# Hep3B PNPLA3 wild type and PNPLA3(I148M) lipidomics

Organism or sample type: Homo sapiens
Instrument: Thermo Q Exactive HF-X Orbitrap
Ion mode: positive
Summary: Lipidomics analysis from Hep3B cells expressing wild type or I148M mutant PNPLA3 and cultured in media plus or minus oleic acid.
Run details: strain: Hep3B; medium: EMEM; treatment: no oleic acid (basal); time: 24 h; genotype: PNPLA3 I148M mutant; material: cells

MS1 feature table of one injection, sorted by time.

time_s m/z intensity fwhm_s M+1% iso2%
1279 671.5728 2.4e6 4 44 -
1279 259.2418 1.6e6 4 - -
1279 215.1793 1.3e6 5 - -
1279 1911.7507 1.0e6 4 - -
1279 702.5354 1.0e6 13 - -
1279 219.2104 8.2e5 4 - -
1279 681.4832 8.0e5 10 - -
1280 1290.1908 6.0e6 7 58 -
1280 614.5866 4.4e6 4 56 -
1280 969.8671 2.9e6 7 - -
1280 1194.1112 2.9e6 4 - -
1280 243.2107 2.7e6 5 - -
1280 257.2261 2.1e6 4 - -
1280 287.2729 1.7e6 4 - -
1280 824.7688 1.5e6 16 71 -
1280 925.7624 1.3e6 4 - -
1280 367.3356 1.2e6 4 - -
1280 233.2260 1.1e6 4 - -
1280 1020.8984 1.1e6 10 - -
1280 273.2573 1.0e6 4 - -
1280 632.5686 8.7e5 6 - -
1280 420.3182 7.8e5 13 - -
1281 949.8178 3.6e6 5 61 30
1281 383.3668 2.8e6 4 26 -
1281 987.8325 2.2e6 6 61 -
1281 697.5900 1.7e6 4 47 -
1281 1251.1725 1.6e6 4 - -
1281 965.7930 1.4e6 6 74 -
1281 686.6550 7.8e5 8 - -
1281 1005.8577 7.1e5 12 - -
1281 739.7034 6.5e5 12 - -
1281 383.3305 3.3e6 5 - -
1281 1341.2188 2.4e6 6 97 45
1281 954.8474 1.5e6 6 74 -
1281 1000.8958 1.3e6 12 88 -
1281 565.5662 9.5e5 25 - -
1281 1755.6255 8.9e5 9 - -
1281 229.7142 6.0e5 5 - -
1282 890.8170 6.7e6 4 69 -
1282 645.5808 3.1e6 5 49 15
1282 872.7749 2.0e6 4 - -
1282 1567.4336 1.2e6 5 104 76
1282 903.8195 1.2e6 22 - -
1282 338.3414 1.2e6 17 - -
1282 1051.9119 1.1e6 5 - -
1282 713.6555 1.1e6 13 41 -
1282 732.5501 1.0e6 11 - -
1282 584.4727 9.9e5 18 - -
1282 717.6134 9.5e5 15 - -
1282 672.5253 8.5e5 12 - -
1282 229.7079 7.8e5 5 - -
1282 1846.6831 7.5e5 4 - -
1282 1883.6958 6.9e5 6 90 -
1283 723.6014 5.2e6 16 - -
1283 974.8723 4.8e6 6 74 25
1283 939.7776 4.2e6 6 86 -
1283 961.8178 2.6e6 8 66 -
1283 1819.6635 2.6e6 5 116 74
1283 617.5499 1.3e6 7 - -
1283 658.5098 1.2e6 224 - -
1283 977.7940 1.0e6 5 - -
1283 1832.6678 9.9e5 7 85 -
1283 1304.2055 9.8e5 8 - -
1283 739.5735 9.4e5 10 - -
1283 927.0461 8.5e5 4 - -
1283 1857.6803 7.3e5 5 149 -
1283 1807.6575 6.0e5 4 - -
1284 942.8482 2.5e6 5 70 -
1284 1367.2341 2.2e6 6 103 54
1284 862.8204 1.8e6 4 - -
1284 1593.4480 1.4e6 5 - -
1284 760.5825 1.3e6 17 45 -
1284 438.3784 1.2e6 26 - -
1284 1393.2492 9.6e5 4 - -
1284 644.4937 9.5e5 20 - -
1284 504.0406 8.6e5 11 - -
1284 1619.4619 8.0e5 4 139 -
1284 537.5349 7.1e5 12 - -
1284 1011.8372 6.5e5 5 - -
1285 971.8820 7.6e6 13 44 -
1285 619.5657 6.7e6 6 44 15
1285 591.5343 5.2e6 6 36 -
1285 864.7999 3.0e6 5 84 -
1285 1793.6466 2.8e6 5 138 97
1285 234.0970 9.3e5 14 - -
1285 1541.4178 8.9e5 8 127 69
1285 1028.9158 8.7e5 9 - -
1285 1772.5872 6.7e5 5 - -
1285 211.1327 6.3e5 15 - -
1286 948.8575 7.8e6 5 62 27
1286 913.7614 6.0e6 5 63 28
1286 1767.6325 4.0e6 5 123 92
1286 352.2454 1.1e6 10 - -
1286 563.5387 8.7e5 5 - -
1286 223.2040 7.9e5 5 - -
1286 1330.2220 7.9e5 7 - -
1287 1060.9266 3.4e6 7 86 37
1287 836.8059 2.3e6 5 68 -
1287 274.2736 2.2e6 56 - -
1287 226.9515 7.6e5 10 - -
1288 593.5498 6.2e6 5 40 9
1288 565.5186 3.5e6 10 35 -
1288 1741.6159 2.2e6 4 73 52
1288 1013.8485 1.6e6 6 76 -
1288 885.0837 1.5e6 5 - -
1288 900.6834 1.4e6 5 - -
1288 747.6626 1.2e6 11 - -
1288 381.3512 9.7e5 4 - -
1288 886.0755 9.3e5 5 - -
1288 1039.8637 9.0e5 5 80 -
1288 901.6985 7.2e5 5 - -
1288 1305.2099 6.5e5 9 - -
1288 1064.9221 6.2e5 5 - -
1289 922.8419 3.1e6 5 62 -
1289 887.7467 3.0e6 4 52 -
1289 876.8014 2.5e6 15 60 -
1289 850.7846 2.1e6 14 62 -
1289 1080.9484 6.9e5 6 - -
1289 725.6080 6.7e5 15 - -
1289 980.8630 5.3e6 5 62 -
1289 654.6181 5.0e6 5 42 -
1289 996.8947 4.1e6 10 68 26
1289 1265.1885 2.5e6 4 99 -
1289 1317.2185 2.0e6 4 74 -
1289 391.2836 1.3e6 13 - -
1289 313.1430 1.1e6 18 - -
1289 1355.2336 1.0e6 4 99 -
1289 1503.3989 9.5e5 4 103 -
1289 848.7707 8.3e5 13 - -
1289 271.1514 7.5e5 10 - -
1289 403.2324 7.2e5 5 - -
1290 1594.4532 1.9e6 6 79 -
1290 989.8466 1.5e6 6 - -
1290 723.5101 8.4e5 17 49 -
1290 246.1011 8.0e5 14 - -
1290 810.7915 8.0e5 4 - -
1290 1808.6657 6.9e5 7 - -
1290 204.0978 6.3e5 15 - -
1291 749.6204 6.1e6 5 53 17
1291 419.3152 2.4e6 21 - -
1291 727.6385 1.9e6 5 57 -
1291 765.5941 1.8e6 5 - -
1291 257.2262 1.6e6 5 - -
1291 243.2106 1.6e6 5 - -
1291 1407.2644 1.5e6 4 - -
1291 287.2730 1.5e6 5 - -
1291 215.1793 1.3e6 4 - -
1291 233.2263 9.4e5 5 - -
1291 217.1950 9.1e5 3 - -
1291 201.1636 7.0e5 4 - -
1292 1014.9052 4.1e6 6 72 33
1292 979.8088 3.3e6 5 61 -
1292 259.2419 1.4e6 5 - -
1292 959.9747 1.3e6 4 - -
1292 273.2573 1.0e6 4 - -
1292 302.7933 6.1e5 13 - -
1293 1685.5111 6.1e6 5 133 89
1293 1899.7271 3.4e6 4 114 101
1293 1000.9191 1.9e6 4 - -
1293 967.6189 1.8e6 6 - -
1293 950.2568 1.7e6 5 - -
1293 1879.6706 1.5e6 4 - -
1293 951.2452 1.3e6 5 - -
1293 556.4417 1.3e6 23 - -
1293 968.6370 1.2e6 5 - -
1293 239.7220 8.9e5 5 - -
1293 239.7153 8.6e5 5 - -
1293 239.9725 6.1e5 4 - -
1294 953.7928 7.0e6 5 77 30
1294 941.2405 5.2e6 5 - -
1294 933.4023 1.4e6 4 - -
1294 915.8368 1.4e6 3 - -
1295 924.5948 5.5e6 3 - -
1295 631.5650 4.9e6 7 36 -
1295 942.2620 3.6e6 4 - -
1295 925.5844 3.2e6 4 - -
1295 975.9099 3.0e6 5 - -
1295 684.6109 2.2e6 30 - -
1295 233.2113 2.0e6 6 - -
1295 233.2184 1.5e6 6 - -
1295 932.3512 1.4e6 3 - -
1295 233.4624 1.2e6 5 - -
1295 669.6251 1.1e6 24 - -
1295 575.5029 9.5e5 4 - -
1296 1853.6557 2.9e6 4 49 -
1296 1634.4849 2.5e6 4 - -
1296 1852.6524 1.4e6 6 - -
1296 701.6544 1.0e6 13 - -
1296 1079.9468 9.6e5 15 - -
1296 639.5817 8.8e5 21 - -
1297 661.6093 3.0e6 6 36 -
1297 549.4872 2.1e6 8 50 -
1297 701.5823 1.1e6 15 - -
1297 496.4205 1.0e6 170 - -
1297 956.8643 6.1e6 6 90 -
1297 1827.6352 3.1e6 4 97 -
1297 603.5346 2.7e6 9 51 -
1297 214.4729 2.6e6 17 - -
1297 907.3635 2.4e6 6 - -
1297 226.9583 1.5e6 6 - -
1297 512.3005 8.7e5 6 - -
1298 1801.6200 4.5e6 5 62 -
1298 226.7142 1.6e6 6 - -
1298 906.3549 1.4e6 5 - -
1298 900.9012 1.3e6 4 - -
1298 226.9648 1.1e6 5 - -
1298 746.5635 8.5e5 23 - -
1299 927.7761 6.9e6 6 66 28
1299 914.8816 4.5e6 5 65 -
1299 898.9231 4.3e6 6 - -
1299 899.9116 3.0e6 6 - -
1299 949.8961 2.5e6 7 - -
1299 967.8792 2.0e6 24 - -
1299 226.7074 1.9e6 7 - -
1299 1027.9110 1.3e6 30 - -
1300 1775.6070 3.1e6 4 - -
1300 1022.9099 1.8e6 8 80 -
1301 936.8573 8.2e6 3 69 -
1301 874.2304 1.8e6 5 - -
1301 760.5819 9.1e5 6 - -
1302 551.5029 5.9e6 5 39 -
1302 901.7624 5.9e6 5 - -
1302 998.9124 2.5e6 6 - -
1302 313.3210 2.3e6 241 - -
1302 889.5390 2.1e6 5 - -
1302 482.4049 1.6e6 227 - -
1302 903.7664 1.1e6 4 - -
1302 717.6138 8.4e5 8 - -
1303 1538.4755 7.8e6 4 112 -
1303 758.6809 3.6e6 5 - -
1303 1339.2793 3.5e6 4 - -
1303 383.3668 3.4e6 5 - -
1303 680.6336 3.1e6 5 - -
1303 759.6744 2.7e6 21 - -
1303 1352.2937 2.2e6 7 98 58
1303 1532.4365 1.8e6 5 - -
1303 663.6081 1.4e6 6 - -
1304 1990.9699 7.3e6 4 99 -
1304 1316.2952 4.0e6 4 120 61
1304 1300.2605 3.8e6 4 93 -
1305 674.6707 5.2e6 4 - -
1305 1331.2275 2.5e6 5 72 -
1305 369.2245 2.2e6 6 - -
1305 747.6613 1.6e6 13 - -
1305 658.6509 1.1e6 4 - -
1305 241.1946 1.1e6 5 - -
1305 688.5202 7.9e5 29 - -
1306 1309.2510 6.9e6 5 102 43
1306 261.2574 3.9e6 6 - -
1306 299.2732 2.5e6 5 - -
1306 327.3043 2.1e6 6 - -
1306 235.2418 1.9e6 5 - -
1306 285.2573 1.9e6 6 - -
1306 219.7606 1.7e6 4 - -
1306 219.8722 1.3e6 4 - -
1306 219.6492 1.3e6 4 - -
1306 249.2573 7.4e5 10 - -
1306 229.1949 8.0e6 6 17 -
1306 247.2418 7.8e6 6 14 -
1306 273.2573 6.5e6 5 28 -
1306 233.2262 6.3e6 7 21 -
1306 203.1793 6.3e6 6 15 -
1306 367.2856 5.5e6 6 - -
1306 371.4337 5.4e6 6 - -
1306 217.1949 5.0e6 6 - -
1306 219.2106 4.9e6 6 27 -
1306 313.2885 4.5e6 4 25 -
1306 201.1637 4.5e6 7 - -
1306 651.6070 3.3e6 5 56 -
1306 245.2261 2.7e6 5 - -
1306 205.1949 2.2e6 7 - -
1306 221.2262 2.2e6 5 - -
1306 368.2798 1.6e6 6 - -
1306 207.2105 1.5e6 7 - -
1306 386.3775 1.4e6 6 - -
1306 372.4466 1.4e6 6 - -
1306 1306.3270 1.2e6 4 - -
1306 302.7927 1.0e6 17 - -
1306 394.3523 9.4e5 36 - -
1306 231.2106 9.4e5 7 - -
1306 370.4854 7.4e5 11 - -
1307 218.9777 2.3e6 5 - -
1307 271.2416 1.7e6 6 - -
1307 255.2105 1.7e6 7 - -
1307 219.0892 1.7e6 4 - -
1307 218.8664 1.6e6 4 - -
1307 571.4600 7.9e5 20 - -
1308 689.5623 1.0e6 6 - -
1308 1061.9302 1.0e6 4 - -
1309 1324.1797 4.3e6 4 84 -
1309 1034.9106 4.0e6 10 83 -
1309 673.5883 3.1e6 7 62 -
1309 951.8358 1.6e6 4 62 -
1309 852.7988 9.5e5 10 - -
1310 1062.9414 6.8e6 4 62 -
1310 998.9102 4.8e6 5 61 -
1310 663.4532 4.1e6 25 50 -
1310 1334.2526 2.2e6 5 - -
1310 925.8189 1.9e6 4 - -
1310 1950.8626 1.7e6 8 - -
1310 1333.2463 1.6e6 4 - -
1310 438.3788 9.3e5 192 - -
1311 1300.2613 5.6e6 4 93 48
1311 1276.1907 2.5e6 4 - -
1311 1924.8502 1.5e6 4 - -
1311 565.5664 1.0e6 191 - -
1311 681.4830 1.0e6 25 - -
1311 1006.8588 7.1e5 12 - -
1312 739.7030 9.9e5 13 - -
1313 1931.8184 6.0e6 4 143 -
1313 210.3059 4.9e6 4 - -
1313 1272.1541 3.8e6 6 106 44
1313 210.4174 3.6e6 4 - -
1313 210.1943 3.5e6 4 47 -
1313 993.9357 3.3e6 4 82 28
1313 301.2886 2.4e6 7 27 -
1313 210.3123 2.2e6 4 - -
1313 210.4237 1.6e6 4 - -
1313 737.6952 1.6e6 5 65 -
1313 210.2007 1.3e6 4 49 -
1313 367.3356 8.7e5 4 - -
1314 1897.7440 5.8e6 5 73 38
1314 723.5108 1.3e6 17 - -
1314 1005.8565 1.2e6 13 - -
1314 1995.8510 1.0e6 7 168 -
1314 1034.9697 8.3e5 4 - -
1314 684.6584 6.6e5 15 - -
1314 1008.8953 6.6e6 5 72 -
1314 751.6360 4.0e6 4 46 -
1314 729.6575 2.9e6 12 52 -
1314 680.4799 2.1e6 17 - -
1314 1290.2085 1.6e6 4 101 66
1314 864.8384 1.5e6 6 74 -
1314 725.6088 8.9e5 10 - -
1314 204.0976 8.8e5 17 - -
1314 659.5134 8.1e5 10 - -
1314 679.6339 7.5e5 9 - -
1315 658.5960 1.5e6 193 - -
1315 273.1846 9.8e5 41 - -
1315 246.7233 6.9e5 5 - -
1316 1014.9305 7.2e6 13 - -
1316 1042.9346 3.6e6 5 73 -
1316 1007.8401 2.7e6 5 71 27
1316 1956.7919 2.5e6 5 - -
1316 603.5338 2.5e6 5 59 -
1316 978.8978 1.2e6 4 - -
1316 977.9079 1.2e6 5 - -
1316 996.0389 1.0e6 6 - -
1317 1929.7714 6.4e6 5 141 -
1317 1281.2179 2.0e6 6 85 -
1317 1028.9588 1.8e6 5 - -
1317 408.3680 7.1e5 20 - -
1318 577.5185 7.8e6 5 48 -
1318 981.8231 6.4e6 6 71 25
1318 969.6611 3.8e6 4 - -
1318 970.6814 2.3e6 4 - -
1318 1907.7724 2.3e6 3 - -
1318 1626.5134 1.8e6 3 - -
1318 1625.5101 1.1e6 7 - -
1318 240.4767 9.2e5 4 - -
1318 686.6569 8.9e5 12 - -
1318 468.3892 7.3e5 19 - -
1318 1076.9663 6.3e5 7 - -
1319 952.2433 3.7e6 4 - -
1319 953.2335 2.6e6 4 - -
1319 1003.9435 2.4e6 5 - -
1319 961.8057 2.2e6 5 - -
1319 214.4712 2.0e6 9 - -
1319 240.2188 1.5e6 6 - -
1319 240.2262 1.3e6 6 - -
1319 971.6971 1.2e6 4 - -
1319 659.5985 1.1e6 9 - -
1319 540.4471 1.1e6 200 - -
1319 969.8876 9.4e5 20 - -
1319 240.4701 8.4e5 6 - -
1319 681.5964 8.0e5 12 - -
1319 231.0931 6.3e5 46 - -
1320 551.5031 4.5e6 5 33 -
1320 1295.2344 3.4e6 4 94 44
1320 926.5751 1.6e6 5 59 -
1320 943.2945 1.6e6 9 - -
1320 1335.2643 1.2e6 3 - -
1320 717.6134 1.1e6 22 - -
1320 944.3095 9.9e5 8 - -
1320 644.4942 7.9e5 192 - -
1320 615.4868 7.6e5 12 - -
1320 1017.8739 7.5e5 6 - -
1320 302.7888 6.1e5 9 - -
1321 1321.2489 4.8e6 5 111 50
1321 1851.7271 3.8e6 8 133 84
1321 1599.4938 1.8e6 6 121 55
1321 633.5815 1.6e6 9 55 -
1321 719.6491 1.4e6 184 - -
1321 1573.4787 1.1e6 6 - -
1321 732.5501 8.8e5 188 - -
1321 233.7154 8.6e5 8 - -
1321 1005.8576 7.7e5 4 - -
1322 1347.2650 2.9e6 4 103 53
1322 935.9707 1.7e6 6 - -
1322 1411.2952 1.4e6 4 83 -
